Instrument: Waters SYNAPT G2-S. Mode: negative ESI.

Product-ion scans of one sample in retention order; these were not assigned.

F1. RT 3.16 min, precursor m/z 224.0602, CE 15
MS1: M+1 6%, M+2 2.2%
ABUNDANT:
149.9175,149.9883,224.0602
LESS ABUNDANT:
64.9944,102.9066,124.8984,150.9836,151.9850,193.1926,217.1859

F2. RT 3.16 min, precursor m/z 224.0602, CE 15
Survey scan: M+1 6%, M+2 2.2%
ABUNDANT:
108.9788,149.9872,224.0605

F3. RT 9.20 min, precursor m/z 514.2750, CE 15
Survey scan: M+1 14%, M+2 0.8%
ABUNDANT:
514.2758
LOW ABUNDANCE:
132.8703,198.9775,228.0974,253.1853,333.6939,370.9703,395.3579,450.4363,511.2398

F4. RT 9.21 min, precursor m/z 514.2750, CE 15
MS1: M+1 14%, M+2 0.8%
ABUNDANT:
514.2767
LOW ABUNDANCE:
106.9847,311.8608,394.0549,425.2698,430.2918,441.9381,449.8387

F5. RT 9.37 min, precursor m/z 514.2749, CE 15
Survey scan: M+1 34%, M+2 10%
ABUNDANT:
514.2746
LOW ABUNDANCE:
163.9144,177.1943,239.9314,277.7794,289.0901,364.1384,372.4380,434.6859,476.0966

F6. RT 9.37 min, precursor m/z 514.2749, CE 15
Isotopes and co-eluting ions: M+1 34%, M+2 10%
ABUNDANT:
514.2741
LOW ABUNDANCE:
106.9821,124.0096,332.9219,341.8845,346.1087,390.7451,391.3114,506.0601,509.9907

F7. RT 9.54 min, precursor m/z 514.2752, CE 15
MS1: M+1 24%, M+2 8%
ABUNDANT:
514.2755
LOW ABUNDANCE:
164.8819,180.1517,195.0545,265.1030,303.7904,334.2643,381.1772,393.8810,505.9050

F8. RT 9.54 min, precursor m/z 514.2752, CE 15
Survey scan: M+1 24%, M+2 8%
ABUNDANT:
514.2753
LOW ABUNDANCE:
80.9683,388.6583,389.8867,414.3772,418.4505,454.0633,468.4534,494.9316

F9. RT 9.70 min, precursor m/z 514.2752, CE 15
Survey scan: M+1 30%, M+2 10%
ABUNDANT:
514.2762
LOW ABUNDANCE:
64.9426,151.1660,163.9428,216.0188,279.8987,382.9849,396.2396,437.2602,460.9318

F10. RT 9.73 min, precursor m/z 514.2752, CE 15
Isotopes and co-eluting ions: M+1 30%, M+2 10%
ABUNDANT:
514.2761
LOW ABUNDANCE:
124.0105,340.9720,350.9998,387.2663,412.2879,459.5392,504.4920,506.1468,506.7713

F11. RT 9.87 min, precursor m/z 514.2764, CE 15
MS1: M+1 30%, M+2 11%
ABUNDANT:
514.2756
LOW ABUNDANCE:
95.0627,100.8521,106.9826,159.8883,268.9859,279.9986,377.3773,430.1013,491.1349

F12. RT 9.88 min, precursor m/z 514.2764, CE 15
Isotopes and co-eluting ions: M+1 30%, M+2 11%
ABUNDANT:
514.2764
LOW ABUNDANCE:
335.7936,351.2251,477.0712,478.0443
